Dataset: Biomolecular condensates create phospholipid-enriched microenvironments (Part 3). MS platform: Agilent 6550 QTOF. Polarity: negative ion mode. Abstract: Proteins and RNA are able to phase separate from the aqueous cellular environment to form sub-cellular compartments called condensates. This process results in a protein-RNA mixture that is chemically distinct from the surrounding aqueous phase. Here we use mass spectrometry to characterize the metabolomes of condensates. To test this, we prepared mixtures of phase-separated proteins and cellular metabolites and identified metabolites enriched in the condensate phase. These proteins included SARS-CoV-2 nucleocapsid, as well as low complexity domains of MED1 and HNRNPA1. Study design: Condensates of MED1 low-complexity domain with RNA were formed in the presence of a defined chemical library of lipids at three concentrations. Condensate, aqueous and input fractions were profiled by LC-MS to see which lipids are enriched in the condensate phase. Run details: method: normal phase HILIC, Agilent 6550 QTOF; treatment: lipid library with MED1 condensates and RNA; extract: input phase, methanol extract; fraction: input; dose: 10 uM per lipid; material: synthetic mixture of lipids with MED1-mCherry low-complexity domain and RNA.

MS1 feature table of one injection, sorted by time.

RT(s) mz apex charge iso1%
686 156.997 2.7e4 - -
687 141.017 2.3e4 - -
689 123.043 2.8e4 - -
689 188.979 2.3e4 - -
692 919.228 2.3e4 - -
693 162.985 2.5e4 - -
695 203.946 3.8e4 - -
704 354.132 3.3e4 - -
713 200.950 3.2e4 - -
714 130.944 2.9e4 - -
739 123.043 2.8e4 - -
790 123.043 2.6e4 - -
796 352.052 2.8e4 - -
801 194.906 3.1e4 - -
821 123.043 2.9e4 - -
843 307.102 2.5e4 - -
865 595.019 2.4e4 - -
866 123.044 3.2e4 - -
883 273.590 2.8e4 - -
887 1034.991 3.5e4 - -
926 307.102 3.0e4 - -
938 484.879 2.6e4 - -
950 154.950 2.5e4 - -
962 289.528 2.8e4 - -
979 272.937 3.1e4 - -
989 88.988 2.5e4 - -
998 145.540 2.6e4 - -
999 215.068 2.2e4 - -
1003 316.044 2.7e4 - -
1007 319.115 2.3e4 - -
1007 309.171 2.1e4 - -
1007 170.082 1.9e4 - -
1008 468.014 3.5e4 - -
1009 241.108 8.5e3 - -
1010 156.029 1.2e4 - -
1010 276.992 1.1e4 - -
1010 379.252 9.1e3 - -
1010 351.914 8.9e3 - -
1011 171.067 2.3e4 - -
1011 737.046 1.0e4 - -
1011 352.214 9.5e3 - -
1011 258.995 7.9e3 - -
1011 207.139 7.8e3 - -
1011 337.901 6.9e3 - -
1012 161.021 1.0e4 - -
1012 120.977 7.5e3 - -
1012 171.102 6.4e3 - -
1012 260.919 5.6e3 - -
1013 223.134 1.1e4 - -
1013 100.934 9.6e3 - -
1013 261.011 5.6e3 - -
1013 547.031 4.7e3 - -
1013 185.082 4.3e3 - -
1014 342.000 2.5e4 - -
1014 130.945 1.5e4 - -
1014 222.956 1.4e4 - -
1014 293.891 9.0e3 - -
1014 139.997 8.2e3 - -
1014 419.032 5.8e3 - -
1015 210.932 2.8e4 - -
1015 115.921 2.5e4 - -
1015 144.997 1.5e4 - -
1015 531.976 1.4e4 - -
1015 116.928 1.2e4 - -
1015 118.993 1.0e4 - -
1015 209.935 8.9e3 - -
1015 349.056 8.8e3 - -
1015 131.035 8.3e3 - -
1015 224.948 6.7e3 - -
1015 214.969 5.9e3 - -
1015 376.021 5.3e3 - -
1015 326.029 5.2e3 - -
1015 169.964 5.1e3 - -
1015 204.992 4.1e3 - -
1016 132.924 1.2e4 - -
1016 346.001 1.1e4 - -
1016 247.941 9.9e3 - -
1016 182.987 6.7e3 - -
1016 192.993 6.0e3 - -
1016 408.994 5.6e3 - -
1016 234.980 5.1e3 - -
1016 265.146 4.8e3 - -
1016 73.029 4.1e3 - -
1016 310.174 4.1e3 - -
1016 185.005 3.9e3 - -
1017 370.869 1.7e4 - -
1017 284.267 1.1e4 - -
1017 241.217 7.9e3 - -
1017 358.994 7.2e3 - -
1017 351.221 6.8e3 - -
1017 183.005 5.5e3 - -
1017 306.909 5.3e3 - -
1017 157.087 4.8e3 - -
1017 325.196 4.6e3 - -
1018 310.902 3.1e4 - -
1018 286.912 2.7e4 1 19
1018 117.020 2.3e4 - -
1018 144.993 1.6e4 - -
1018 263.008 8.3e3 - -
1018 294.890 7.8e3 - -
